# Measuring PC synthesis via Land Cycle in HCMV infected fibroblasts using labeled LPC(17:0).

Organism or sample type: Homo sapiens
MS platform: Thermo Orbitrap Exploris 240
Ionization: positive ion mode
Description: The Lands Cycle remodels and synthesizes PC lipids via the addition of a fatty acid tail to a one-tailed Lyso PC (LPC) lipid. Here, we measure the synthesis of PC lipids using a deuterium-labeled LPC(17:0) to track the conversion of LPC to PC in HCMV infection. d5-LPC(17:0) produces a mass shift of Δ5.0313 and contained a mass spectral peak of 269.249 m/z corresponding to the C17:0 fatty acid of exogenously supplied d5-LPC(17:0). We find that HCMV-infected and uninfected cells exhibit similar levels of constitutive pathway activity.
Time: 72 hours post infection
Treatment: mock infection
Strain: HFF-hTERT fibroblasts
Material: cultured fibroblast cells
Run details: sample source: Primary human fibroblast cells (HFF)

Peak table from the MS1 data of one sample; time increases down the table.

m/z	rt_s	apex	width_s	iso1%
729.5702	408	2.3e5	9	-
552.3739	408	1.6e5	9	-
764.5337	408	1.5e5	11	-
935.5601	408	1.2e5	4	-
676.5267	408	1.1e5	11	-
653.5497	408	7.3e4	3	-
768.5632	409	2.9e5	8	-
787.5260	409	2.7e5	9	37
714.5060	409	2.2e5	16	-
783.5143	409	1.9e5	12	-
715.5093	409	1.9e5	11	-
810.5333	409	1.6e5	7	-
504.4046	409	1.6e5	11	-
739.5091	409	1.2e5	11	-
772.6440	409	1.2e5	8	74
855.5130	409	8.9e4	9	-
664.5145	409	5.9e4	7	-
746.4700	410	2.3e5	9	-
776.5790	410	2.0e5	10	50
453.2247	410	9.4e4	26	-
813.5974	410	8.3e4	10	-
641.5501	410	7.4e4	11	-
531.2714	410	7.4e4	7	-
760.4876	410	7.3e4	7	-
784.5082	411	6.1e5	14	-
918.6047	411	2.2e5	7	55
861.5301	411	1.7e5	7	79
727.5092	411	1.2e5	8	-
808.5072	411	1.2e5	12	-
471.2141	411	9.2e4	94	-
427.1726	411	8.9e4	40	-
771.5493	411	7.7e4	8	-
448.2693	411	7.2e4	14	-
825.5602	411	6.8e4	7	-
258.2701	411	6.4e4	22	-
771.4972	411	6.0e4	5	-
806.4905	412	2.3e5	15	51
510.4878	412	1.5e5	3	-
516.4257	412	1.4e5	3	-
396.3320	412	7.8e4	7	-
724.4878	413	4.7e5	8	-
492.4773	413	3.5e5	4	-
415.2947	413	1.9e5	7	-
392.3290	413	1.6e5	6	-
811.5234	413	1.3e5	18	-
1250.8180	413	1.1e5	3	-
382.1704	413	5.7e4	6	-
651.5665	413	2.1e5	8	43
494.4333	413	1.5e5	6	-
423.3807	413	1.3e5	3	-
747.4736	413	1.2e5	7	-
999.2879	413	1.0e5	3	-
785.5292	414	2.5e5	5	-
780.5741	414	2.0e5	4	-
664.5269	414	1.2e5	18	-
834.2372	414	1.1e5	16	-
832.5062	414	1.1e5	10	-
586.4524	414	1.0e5	25	-
748.5843	414	7.6e4	7	-
668.5819	415	4.2e5	6	41
613.5143	415	2.4e5	7	-
569.4770	415	2.2e5	6	-
812.5876	415	1.7e5	4	-
614.5187	415	1.6e5	4	-
921.5421	415	1.6e5	7	-
1159.9289	415	1.5e5	3	-
897.6932	415	1.4e5	7	85
892.6617	415	1.1e5	8	74
274.2740	415	1.0e5	62	-
833.5081	415	9.4e4	6	-
642.5298	415	8.9e4	3	-
766.6448	415	8.6e4	5	-
497.3814	415	8.5e4	6	-
773.5844	416	5.6e5	15	46
899.5605	416	4.8e5	7	48
702.5873	416	4.8e5	4	-
1054.7237	416	3.7e5	4	75
1076.7057	416	2.6e5	4	62
618.5534	416	2.1e5	7	-
766.5946	416	1.3e5	4	-
786.5871	416	1.3e5	15	-
659.4466	416	1.2e5	3	-
306.2766	416	8.3e4	6	-
779.6310	416	6.5e4	5	-
894.6051	417	4.9e5	8	63
712.5721	417	4.2e5	10	-
449.3963	417	2.5e5	3	-
453.3938	417	2.4e5	10	-
385.3465	417	2.2e5	4	-
810.5242	417	2.1e5	9	-
821.5100	417	1.5e5	17	-
668.6182	417	1.4e5	7	-
540.5347	417	1.3e5	3	-
427.4145	417	1.2e5	3	-
820.4862	417	1.0e5	8	-
660.4886	417	8.8e4	8	-
812.5266	417	7.1e4	11	-
368.3886	418	2.6e5	5	-
734.5691	418	2.1e5	7	-
735.6003	418	2.0e5	10	-
965.6154	418	1.8e5	6	-
878.5819	418	1.5e5	12	-
751.5713	418	1.4e5	7	-
572.4364	418	1.4e5	27	-
923.5598	418	1.3e5	11	-
734.4699	418	1.2e5	4	-
960.6603	418	1.2e5	4	-
425.1742	418	1.1e5	7	-
210.1206	418	6.4e4	4	-
498.3999	418	8.0e4	9	-
393.2913	418	7.8e4	10	-
846.5226	418	6.0e4	4	-
803.5560	419	4.4e5	15	-
712.4880	419	3.3e5	10	57
530.4204	419	2.8e5	9	-
752.5929	419	1.9e5	15	-
798.5035	419	1.9e5	7	72
1066.7241	419	1.6e5	4	-
695.5377	419	1.2e5	10	-
751.5069	419	1.2e5	8	-
550.3528	419	9.2e4	5	-
494.4110	419	8.5e4	5	-
933.5418	420	6.1e5	5	51
677.5820	420	4.6e5	8	43
1001.5304	420	1.4e5	6	-
790.5446	420	1.3e5	20	-
1194.8166	421	4.6e5	5	86
693.6131	421	4.4e5	9	36
795.5584	421	2.5e5	7	46
725.5747	421	2.1e5	6	-
835.5261	421	1.9e5	9	-
990.6993	421	1.5e5	8	-
909.5424	421	1.5e5	4	-
675.5425	421	1.2e5	7	-
549.4876	421	1.1e5	8	-
916.5937	421	8.9e4	6	-
518.4927	422	6.3e5	5	33
887.5605	422	4.9e5	5	45
534.5242	422	3.9e5	4	34
820.5068	422	3.9e5	9	-
1259.7963	422	2.8e5	3	-
804.5592	422	2.4e5	7	-
528.4103	422	1.5e5	8	-
865.5783	422	5.3e5	5	40
812.5422	422	4.0e5	6	-
823.5998	422	2.7e5	11	71
753.5420	422	1.7e5	6	-
687.1999	422	1.3e5	33	-
774.6001	422	1.3e5	7	-
559.4934	422	1.0e5	6	-
279.0933	422	8.6e4	7	-
552.5347	422	7.8e4	4	-
932.6203	423	4.7e5	5	52
617.5499	423	3.9e5	12	-
800.5429	423	3.7e5	6	-
512.5034	423	3.5e5	5	46
805.5739	423	3.0e5	5	-
466.2587	423	3.0e5	9	-
865.7005	423	2.8e5	3	68
750.5031	423	2.7e5	10	-
838.5578	423	2.1e5	11	85
596.5655	423	2.0e5	6	-
517.4463	423	1.8e5	6	-
827.5579	423	1.7e5	18	-
825.5391	423	1.7e5	19	-
339.3449	423	1.6e5	10	-
824.5431	423	1.6e5	26	-
511.3733	423	1.6e5	4	-
485.2725	423	1.5e5	21	-
655.5650	423	1.5e5	4	-
228.9660	423	1.3e5	11	-
814.5587	424	5.0e5	15	67
818.5678	424	4.5e5	9	73
811.5996	424	4.4e5	11	47
836.5419	424	4.1e5	7	-
816.5063	424	4.1e5	5	-
662.4999	424	3.5e5	10	48
359.2046	424	2.6e5	14	-
793.5736	424	2.1e5	7	-
1467.9138	424	1.6e5	6	-
574.3156	424	1.0e5	4	-
544.4569	424	7.2e4	6	-
497.3578	425	5.3e5	6	43
774.5032	425	5.0e5	11	54
748.5109	425	3.6e5	5	-
496.3613	425	3.2e5	5	-
404.2066	425	2.9e5	29	-
774.5266	425	2.9e5	9	-
719.6280	425	2.3e5	8	61
796.4850	425	1.9e5	5	-
826.5577	425	1.8e5	6	-
678.5062	425	1.7e5	4	-
792.6098	425	1.7e5	11	-
420.2186	425	1.5e5	9	-
824.5794	425	1.5e5	5	-
462.2657	425	1.4e5	13	-
419.2620	425	1.4e5	11	-
402.2081	425	1.3e5	6	-
560.4790	425	1.3e5	6	-
875.5455	425	1.2e5	6	-
